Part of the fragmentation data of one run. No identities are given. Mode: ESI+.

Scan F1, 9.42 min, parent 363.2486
	363.251  100%
	328.922  17%
	326.402  9%
	83.020  9%
	242.848  9%
	258.906  9%
	358.153  8%
	358.083  8%
	194.993  7%
	302.223  7%
	224.940  7%
	228.890  7%
	246.878  6%
	319.158  6%
	291.891  6%
	355.338  6%
	361.142  6%
	184.888  6%
	296.852  5%
	356.004  5%
	282.976  5%
	291.203  5%

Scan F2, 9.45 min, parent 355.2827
	355.278  100%
	331.302  24%
	331.333  11%
	313.290  10%
	113.080  10%
	333.829  10%
	147.082  9%
	129.019  8%
	314.291  6%
	281.891  6%
	225.086  6%
	167.176  6%
	316.948  6%
	293.144  5%
	350.317  5%
	353.284  5%
	90.977  5%
	121.053  5%
	255.152  5%
	268.952  5%
	232.811  5%
	294.878  5%

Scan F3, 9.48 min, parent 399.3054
	399.309  100%
	333.835  16%
	350.805  16%
	121.067  14%
	252.898  12%
	319.874  12%
	132.102  11%
	207.124  11%
	357.843  11%
	155.985  9%
	350.842  9%
	236.833  9%
	374.809  9%
	397.409  8%
	162.971  8%
	253.949  8%
	340.702  7%

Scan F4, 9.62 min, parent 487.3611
	487.360  100%
	382.853  6%
	462.704  6%
	412.845  6%
	464.781  6%
	467.365  6%
	485.340  5%
	350.925  5%
	276.841  5%
	456.383  5%
	317.984  5%
	397.085  5%
	442.827  5%
	402.825  4%
	411.072  4%
	284.821  4%
	322.258  4%
	332.954  4%
	137.054  4%
	167.177  4%
	275.839  4%
	419.073  4%

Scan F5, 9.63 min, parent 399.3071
	399.308  100%
	376.992  9%
	205.055  8%
	358.837  7%
	257.926  7%
	226.174  6%
	294.790  6%
	397.289  6%
	397.770  6%
	335.221  6%
	346.887  6%
	360.244  6%
	342.408  6%
	351.822  6%
	397.241  6%
	340.992  5%
	186.001  5%
	392.196  5%
	397.156  5%
	339.276  5%
	353.835  5%
	354.941  5%

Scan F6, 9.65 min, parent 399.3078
	399.307  100%
	397.434  12%
	311.291  11%
	298.995  7%
	134.965  7%
	167.044  7%
	341.164  6%
	195.067  6%
	205.015  6%
	301.964  6%
	378.852  6%
	370.801  5%
	311.260  5%
	342.927  5%
	350.964  5%
	337.253  4%
	365.306  4%
	184.885  4%
	211.861  4%
	246.992  4%
	296.859  4%
	378.824  4%

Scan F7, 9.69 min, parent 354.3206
	331.299  100%
	251.196  95%
	330.820  86%
	77.006  69%
	284.907  69%
	263.882  67%
	89.042  64%
	228.859  64%
	331.271  64%
	332.299  64%
	83.022  58%
	274.175  58%
	331.904  58%
	117.073  56%
	313.285  56%
	209.974  50%
	340.855  50%
	290.849  47%
	333.844  47%
	313.209  44%
	131.966  42%
	297.253  33%

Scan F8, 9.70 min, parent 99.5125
	97.010  100%
	88.004  48%
	96.011  29%
	87.004  23%
	98.008  16%
	88.022  12%

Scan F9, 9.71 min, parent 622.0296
	622.024  100%
	619.373  23%
	540.007  11%
	393.966  11%
	386.815  9%
	438.347  9%
	349.959  9%
	386.045  9%
	354.925  8%
	176.991  8%
	553.681  8%
	490.316  7%
	191.052  7%
	232.927  7%
	342.853  7%
	318.114  7%
	472.821  7%
	522.802  7%
	575.246  7%
	181.983  6%
	222.972  6%
	449.670  6%

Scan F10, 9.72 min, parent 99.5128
	97.010  100%
	98.011  30%
	74.938  21%
	89.003  20%
	88.025  20%
	96.009  11%

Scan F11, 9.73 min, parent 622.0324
	622.026  100%
	393.962  22%
	455.976  19%
	270.982  19%
	512.496  17%
	404.784  16%
	561.083  13%
	208.964  13%
	305.249  12%
	416.835  12%
	532.023  12%
	619.447  11%
	617.667  11%
	619.363  11%
	241.050  10%
	309.954  10%
	285.965  10%
	385.897  10%
	496.658  10%
	556.612  10%
	380.147  9%
	423.982  9%

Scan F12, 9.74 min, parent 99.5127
	97.009  100%
	96.010  75%
	87.006  32%
	74.938  28%
	89.882  21%
	88.004  17%
	88.996  14%
	88.023  12%

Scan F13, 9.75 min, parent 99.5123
	88.004  100%
	97.010  74%
	96.009  38%
	98.006  28%
	96.992  25%
	87.004  12%
	94.944  10%

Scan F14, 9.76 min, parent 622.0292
	622.029  100%
	619.367  19%
	212.917  15%
	393.968  14%
	252.819  13%
	388.784  13%
	190.915  13%
	287.944  12%
	378.221  12%
	289.947  11%
	229.922  10%
	619.802  10%
	300.860  10%
	323.271  9%
	240.909  9%
	241.944  9%
	462.793  9%
	523.798  9%
	554.825  9%
	560.249  9%
	210.044  9%
	269.936  9%

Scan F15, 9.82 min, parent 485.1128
	485.114  100%
	438.818  8%
	151.113  8%
	303.030  8%
	281.005  8%
	439.832  7%
	468.967  7%
	482.812  7%
	89.058  7%
	142.124  7%
	302.947  7%
	403.171  6%
	206.924  6%
	317.388  6%
	384.808  6%
	228.042  6%
	438.526  6%
	344.787  6%
	392.975  6%
	351.158  5%
	331.260  5%
	478.800  5%

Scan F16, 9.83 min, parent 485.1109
	485.117  100%
	362.850  9%
	474.263  8%
	463.246  8%
	450.507  8%
	465.662  7%
	362.201  7%
	404.397  6%
	420.946  6%
	314.942  6%
	288.919  6%
	290.016  6%
	463.838  6%
	422.819  5%
	369.173  5%
	358.754  5%
	349.938  5%
	350.780  5%
	253.940  4%
	355.094  4%
	283.173  4%
	344.850  4%

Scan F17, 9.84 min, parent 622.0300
	622.034  100%
	243.951  17%
	206.970  13%
	540.007  12%
	558.010  12%
	557.716  10%
	314.119  10%
	304.950  9%
	331.958  9%
	475.988  9%
	620.378  8%
	425.037  8%
	269.931  7%
	359.757  7%
	495.776  7%
	561.111  7%
	619.390  7%
	229.947  7%
	212.906  7%
	478.398  7%
	619.454  7%
	144.983  6%

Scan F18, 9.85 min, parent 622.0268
	622.027  100%
	619.372  27%
	540.000  22%
	331.952  20%
	619.854  17%
	550.728  17%
	248.108  16%
	620.379  15%
	538.669  15%
	287.948  13%
	558.021  12%
	371.977  11%
	411.981  11%
	214.099  11%
	270.980  11%
	179.175  10%
	290.902  10%
	330.904  10%
	455.995  10%
	476.748  10%
	537.222  10%
	619.333  10%

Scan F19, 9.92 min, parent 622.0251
	622.029  100%
	619.382  21%
	393.963  20%
	256.920  11%
	115.838  11%
	328.786  11%
	571.479  10%
	83.017  9%
	411.822  9%
	225.930  9%
	312.930  9%
	599.773  9%
	120.020  8%
	252.933  8%
	353.950  8%
	366.879  8%
	620.374  8%
	291.025  8%
	533.679  8%
	615.758  8%
	240.002  7%
	354.751  7%

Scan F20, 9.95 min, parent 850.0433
	808.000  100%
	850.044  68%
	809.001  10%
	847.583  6%
	359.945  6%
	83.020  6%
	846.579  6%
	584.972  5%
	805.531  4%
	299.931  4%
	542.626  4%
	675.980  3%
	800.543  3%
	807.883  3%

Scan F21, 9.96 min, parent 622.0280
	622.024  100%
	573.358  21%
	568.630  15%
	619.370  14%
	447.369  13%
	402.790  12%
	354.135  12%
	79.920  11%
	510.830  11%
	585.049  11%
	244.887  10%
	559.557  10%
	581.780  10%
	306.831  10%
	176.916  10%
	349.962  10%
	502.832  10%
	415.973  9%
	500.284  9%
	517.815  9%
	407.742  9%
	476.686  9%

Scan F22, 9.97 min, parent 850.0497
	807.999  100%
	850.043  18%
	583.975  12%
	83.023  12%
	807.894  10%
	809.026  9%
	175.991  7%
	543.971  7%
	657.371  6%
	517.226  5%
	596.647  5%
	564.963  5%
	118.975  5%
	278.846  5%
	460.986  5%
	389.937  5%
	745.641  5%
	565.837  4%
	439.987  4%
	783.490  4%
	449.950  4%
	584.959  4%

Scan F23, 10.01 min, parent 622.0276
	622.030  100%
	619.365  13%
	413.993  12%
	540.009  11%
	373.965  11%
	619.435  8%
	393.968  8%
	400.938  7%
	343.868  7%
	570.068  7%
	599.007  7%
	184.969  6%
	612.845  6%
	559.047  6%
	593.739  6%
	601.155  6%
	184.069  6%
	221.882  6%
	257.867  6%
	567.797  6%
	183.988  5%
	190.977  5%

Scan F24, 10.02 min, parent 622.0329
	622.032  100%
	463.358  16%
	509.160  14%
	373.975  14%
	530.248  14%
	189.039  13%
	556.615  12%
	558.015  12%
	619.388  11%
	162.903  10%
	311.952  10%
	366.826  10%
	424.326  10%
	197.223  9%
	309.943  9%
	274.893  9%
	285.954  9%
	288.988  9%
	255.003  9%
	291.956  8%
	349.953  8%
	365.835  8%

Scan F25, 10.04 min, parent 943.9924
	943.992  100%
	83.022  10%
	480.462  9%
	690.522  9%
	912.043  9%
	885.913  7%
	467.344  7%
	425.230  6%
	728.878  6%
	644.021  6%
	104.873  6%
	684.732  6%
	658.583  5%
	820.720  5%
	529.574  5%
	652.629  5%
	775.907  5%
	629.529  5%
	226.961  5%
	657.037  5%
	862.560  5%
	880.533  5%

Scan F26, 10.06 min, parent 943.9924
	943.989  100%
	537.721  13%
	726.705  12%
	313.734  10%
	848.458  10%
	507.128  10%
	523.685  10%
	224.939  9%
	658.865  9%
	831.246  9%
	901.803  8%
	305.242  8%
	564.424  8%
	805.582  8%
	904.682  8%
	940.837  8%
	89.061  7%
	784.370  7%
	440.948  7%
	522.643  7%
	558.495  7%
	824.590  7%

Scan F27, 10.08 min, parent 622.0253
	622.024  100%
	540.001  22%
	619.363  16%
	557.275  15%
	620.417  14%
	191.964  13%
	374.014  13%
	330.868  13%
	487.009  13%
	80.949  11%
	288.949  10%
	337.111  10%
	574.387  9%
	602.005  9%
	343.191  9%
	351.961  9%
	465.283  8%
	558.023  8%
	562.813  8%
	352.953  8%
	476.014  8%
	516.652  8%

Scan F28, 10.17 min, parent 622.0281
	622.033  100%
	619.364  14%
	351.938  13%
	578.155  12%
	331.951  11%
	322.933  10%
	477.991  10%
	248.992  9%
	269.216  9%
	582.577  9%
	177.021  8%
	267.250  8%
	538.917  8%
	224.913  8%
	245.945  8%
	293.209  8%
	497.078  8%
	540.030  8%
	303.748  8%
	386.086  8%
	425.679  8%
	324.775  7%

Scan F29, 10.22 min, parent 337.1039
	276.954  100%
	177.015  48%
	277.205  48%
	280.843  43%
	133.063  41%
	264.933  40%
	268.948  40%
	171.926  36%
	176.971  34%
	192.987  34%
	274.863  34%
	214.872  33%
	239.059  33%
	232.926  31%
	309.898  28%

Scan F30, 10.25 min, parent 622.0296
	622.028  100%
	475.994  12%
	540.010  11%
	564.459  10%
	447.724  9%
	331.953  9%
	374.021  9%
	489.720  9%
	428.211  9%
	444.766  9%
	184.884  8%
	565.666  8%
	117.087  8%
	619.366  8%
	203.968  7%
	350.944  7%
	372.732  7%
	390.848  6%
	371.804  6%
	415.970  6%
	554.649  6%
	559.765  6%

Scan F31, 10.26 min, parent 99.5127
	97.009  100%
	88.004  34%
	98.007  29%
	97.030  27%
	96.009  25%
	74.940  15%
	89.002  12%
	87.005  8%

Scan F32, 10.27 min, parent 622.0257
	622.030  100%
	619.376  27%
	245.943  26%
	620.366  17%
	189.778  14%
	80.932  12%
	591.633  12%
	619.432  12%
	444.300  12%
	184.890  11%
	442.682  11%
	548.601  11%
	123.023  10%
	561.875  10%
	252.931  10%
	302.915  10%
	269.937  10%
	300.831  10%
	540.002  9%
	312.919  9%
	435.977  9%
	226.948  8%

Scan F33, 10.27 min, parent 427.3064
	427.307  100%
	83.026  7%
	294.949  7%
	136.970  6%
	407.239  6%
	367.895  5%
	385.739  5%
	425.282  5%
	220.934  5%
	329.862  5%
	396.990  5%
	420.893  5%
	425.204  5%
	80.951  5%
	240.869  5%
	365.180  5%
	409.338  5%
	425.359  5%
	251.915  4%
	357.819  4%
	385.270  4%
	424.959  4%

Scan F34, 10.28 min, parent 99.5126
	97.008  100%
	96.010  24%
	88.004  20%
	98.008  19%
	97.027  13%
	79.002  10%
	74.939  9%
	97.985  8%
	92.952  8%

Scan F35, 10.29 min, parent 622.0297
	622.030  100%
	540.000  19%
	579.714  17%
	562.815  17%
	177.014  14%
	246.918  13%
	277.057  13%
	332.940  13%
	248.931  12%
	434.764  12%
	132.982  11%
	191.953  11%
	186.960  10%
	207.981  10%
	619.378  10%
	290.932  9%
	331.956  9%
	340.998  9%
	486.801  9%
	500.870  9%
	244.924  9%
	514.720  9%

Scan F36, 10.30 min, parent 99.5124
	97.010  100%
	96.011  16%
	88.005  9%
	78.999  7%
	74.938  7%
	84.946  7%
	98.005  7%
	94.944  4%

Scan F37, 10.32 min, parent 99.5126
	97.009  100%
	88.004  45%
	96.013  26%
	98.005  24%
	96.982  15%
	97.069  8%

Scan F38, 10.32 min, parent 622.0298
	622.028  100%
	287.951  17%
	619.404  11%
	619.353  9%
	620.372  8%
	325.277  8%
	269.936  7%
	619.461  7%
	241.954  7%
	242.956  7%
	466.661  6%
	270.926  6%
	225.933  6%
	290.930  6%
	411.981  6%
	289.946  6%
	449.802  6%
	596.705  5%
	176.150  5%
	265.009  5%
	351.023  5%
	352.957  4%

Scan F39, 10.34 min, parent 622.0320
	622.031  100%
	477.987  16%
	619.369  15%
	475.994  9%
	546.750  9%
	545.691  8%
	331.951  8%
	392.958  8%
	396.997  8%
	575.997  8%
	329.962  7%
	334.936  7%
	620.370  7%
	353.949  7%
	574.940  7%
	247.939  6%
	540.013  6%
	540.956  6%
	555.641  6%
	177.114  6%
	184.889  6%
	380.761  6%

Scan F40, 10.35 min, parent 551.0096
	537.003  100%
	527.997  75%
	115.960  69%
	528.996  61%
	538.002  56%
	539.500  46%
	329.211  34%
	470.288  32%
	526.496  31%
	531.255  31%
	523.952  30%
	519.529  28%
	539.992  28%
	531.368  27%
	461.995  27%
	528.419  26%
	133.063  25%
	493.365  25%
	337.110  24%
	526.984  24%
	530.973  24%
	120.089  24%

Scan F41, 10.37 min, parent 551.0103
	536.997  100%
	119.084  84%
	530.511  33%
	440.025  32%
	385.466  31%
	523.267  31%
	162.907  29%
	526.500  29%
	308.763  28%
	539.501  28%
	529.986  27%
	538.491  27%
	263.127  26%
	416.486  25%
	507.240  25%
	90.975  24%
	115.963  24%
	202.049  22%
	209.897  22%
	240.982  22%
	342.928  22%
	411.957  22%

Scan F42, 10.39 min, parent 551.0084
	83.024  100%
	536.999  91%
	539.509  84%
	115.961  62%
	119.083  57%
	539.469  57%
	526.505  51%
	528.508  51%
	131.976  50%
	527.997  48%
	537.494  48%
	133.972  46%
	537.993  43%
	319.917  41%
	531.252  41%
	446.527  39%
	532.253  39%
	391.847  38%
	505.482  38%
	528.995  38%
	95.011  34%
	529.512  33%

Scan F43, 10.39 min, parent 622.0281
	622.026  100%
	226.871  20%
	476.004  19%
	619.189  17%
	540.003  17%
	393.966  16%
	477.975  16%
	269.935  14%
	269.895  12%
	444.775  12%
	404.699  11%
	267.938  11%
	538.481  11%
	573.360  11%
	133.008  10%
	292.938  10%
	407.706  10%
	448.757  9%
	521.734  9%
	182.965  9%
	205.968  9%
	294.891  9%

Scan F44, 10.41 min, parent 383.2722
	184.085  100%
	139.114  95%
	353.910  87%
	340.862  82%
	381.327  74%
	210.919  72%
	137.128  69%
	175.135  69%
	231.873  62%
	143.083  56%
	262.976  54%
	282.880  54%
	354.983  51%
	127.078  49%
	298.910  49%
	358.893  49%
	363.815  49%
	151.935  44%
	262.812  41%
	362.746  41%
	323.259  36%
	80.950  31%

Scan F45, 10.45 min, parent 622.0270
	622.027  100%
	539.999  15%
	184.886  15%
	80.945  12%
	280.180  11%
	361.069  11%
	541.012  11%
	287.942  9%
	289.945  9%
	112.037  9%
	311.952  9%
	620.378  8%
	414.960  8%
	510.085  8%
	239.083  8%
	246.917  8%
	404.961  8%
	574.198  8%
	614.328  8%
	285.955  7%
	167.943  7%
	219.946  7%

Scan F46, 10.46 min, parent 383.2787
	383.278  100%
	222.061  14%
	316.903  12%
	336.881  12%
	218.082  11%
	321.177  11%
	341.196  10%
	83.022  10%
	272.837  9%
	158.962  8%
	380.871  8%
	381.338  8%
	327.150  7%
	117.958  7%
	360.914  6%
	233.899  6%
	346.837  6%
	296.191  5%
	377.840  5%
	346.949  4%

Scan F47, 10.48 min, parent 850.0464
	808.003  100%
	850.054  48%
	675.998  20%
	809.004  18%
	543.954  15%
	617.626  9%
	164.966  9%
	846.598  7%
	273.011  7%
	810.637  7%
	351.186  6%
	790.537  6%
	299.268  6%
	347.947  6%
	618.993  6%
	807.903  6%
	111.021  6%
	210.918  6%
	339.934  6%
	484.193  6%
	203.955  5%
	358.938  5%

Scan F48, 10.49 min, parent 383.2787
	383.280  100%
	192.999  13%
	197.918  11%
	379.827  10%
	352.271  9%
	352.821  8%
	381.280  8%
	185.888  8%
	120.038  8%
	359.761  8%
	329.208  7%
	338.353  6%
	323.252  5%
	342.746  4%

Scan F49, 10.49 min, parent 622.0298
	622.026  100%
	619.361  41%
	332.948  16%
	455.988  14%
	620.255  12%
	230.050  12%
	357.793  12%
	426.064  10%
	475.991  10%
	555.703  10%
	212.909  9%
	321.231  9%
	388.815  9%
	415.785  9%
	531.169  9%
	561.387  9%
	580.658  9%
	329.996  9%
	534.734  9%
	607.818  9%
	619.172  9%
	619.544  9%

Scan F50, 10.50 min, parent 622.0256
	622.026  100%
	117.092  13%
	540.008  13%
	619.368  10%
	620.366  8%
	231.003  8%
	475.994  8%
	555.008  6%
	564.783  6%
	123.081  6%
	228.990  6%
	531.195  6%
	560.868  6%
	576.848  6%
	287.941  6%
	523.799  6%
	184.888  5%
	205.834  5%
	576.700  5%
	163.909  5%
	456.976  5%
	540.688  5%

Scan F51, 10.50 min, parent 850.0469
	808.000  100%
	850.047  57%
	809.012  23%
	807.926  13%
	451.954  11%
	231.973  9%
	370.377  9%
	307.933  8%
	806.837  8%
	521.177  7%
	675.970  7%
	175.135  7%
	397.324  7%
	724.862  7%
	809.981  7%
	95.083  6%
	655.980  6%
	591.560  6%
	204.083  6%
	242.029  6%
	80.949  5%
	224.974  5%

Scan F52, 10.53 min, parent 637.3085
	637.305  100%
	581.248  30%
	337.025  23%
	393.085  17%
	525.202  10%
	526.201  6%
	582.236  6%
	83.022  4%
	525.043  4%
	469.118  3%
	239.047  3%
	583.248  3%
	215.017  3%
	602.535  3%
	145.086  3%
	147.120  3%
	260.991  3%
	163.007  2%
	634.424  2%
	212.942  2%
	339.233  2%
	117.090  2%

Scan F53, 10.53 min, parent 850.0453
	808.003  100%
	850.053  33%
	809.009  27%
	675.981  15%
	809.995  8%
	292.851  5%
	157.121  5%
	629.255  5%
	154.997  5%
	387.970  5%
	419.127  5%
	543.958  5%
	712.059  5%
	807.335  5%
	172.060  4%
	633.666  4%
	847.568  4%
	524.576  4%
	169.101  4%
	686.692  4%
	248.926  4%
	533.761  4%

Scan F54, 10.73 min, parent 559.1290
	559.130  100%
	225.057  7%
	226.045  6%
	293.960  5%
	556.368  5%
	301.217  4%
	87.045  4%
	89.062  4%
	301.054  4%
	436.960  4%
	457.832  4%
	510.811  4%
	557.377  4%
	115.067  3%
	162.985  3%
	375.101  3%
	438.385  3%
	355.077  3%
	451.270  3%
	302.057  3%
	486.227  3%
	507.485  3%

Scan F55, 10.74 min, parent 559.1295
	559.130  100%
	373.091  5%
	357.064  4%
	184.890  3%
	117.960  3%
	372.098  3%
	226.042  3%
	225.046  2%
	536.511  2%
	355.075  2%
	515.330  2%
	374.101  2%
	510.737  2%
	538.445  2%
	295.115  2%
	85.100  2%
	115.958  2%
	504.668  2%
	515.299  2%
	333.181  2%
	395.106  2%
	402.760  2%

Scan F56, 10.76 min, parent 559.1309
	559.129  100%
	162.910  4%
	416.743  4%
	436.704  4%
	124.032  4%
	357.065  3%
	371.104  3%
	333.660  3%
	246.131  3%
	225.058  3%
	242.282  2%
	551.552  2%
	428.777  2%
	485.291  2%
	515.337  2%
	87.044  2%
	387.235  2%
	310.317  2%
	452.141  2%
	519.248  2%
	519.450  2%
	225.044  2%

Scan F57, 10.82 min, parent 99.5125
	88.004  100%
	97.009  79%
	98.009  29%
	88.997  13%

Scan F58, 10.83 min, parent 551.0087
	527.990  100%
	536.995  100%
	539.499  80%
	87.045  66%
	133.982  49%
	366.682  38%
	537.488  38%
	371.085  36%
	133.931  34%
	115.034  31%
	385.746  31%
	99.054  30%
	246.918  29%
	529.993  29%
	316.205  28%
	540.512  28%
	245.940  27%
	115.963  27%
	528.685  27%
	535.197  27%
	452.473  26%
	452.955  26%

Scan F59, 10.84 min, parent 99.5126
	97.010  100%
	88.006  24%
	98.008  18%
	97.089  12%
	79.000  7%

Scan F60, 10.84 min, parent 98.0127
	98.015  100%
	88.003  47%
	78.998  45%

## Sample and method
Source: Mus musculus
MS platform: Bruker impact HD (Q-TOF)
Preparation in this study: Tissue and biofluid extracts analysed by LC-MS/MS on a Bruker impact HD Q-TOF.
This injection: treatment: poly(I:C) (maternal immune stimulation); material: urine; time: embryonic day 17.5
Data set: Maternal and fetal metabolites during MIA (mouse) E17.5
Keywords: Microbiome, pregnancy, fetomaternal
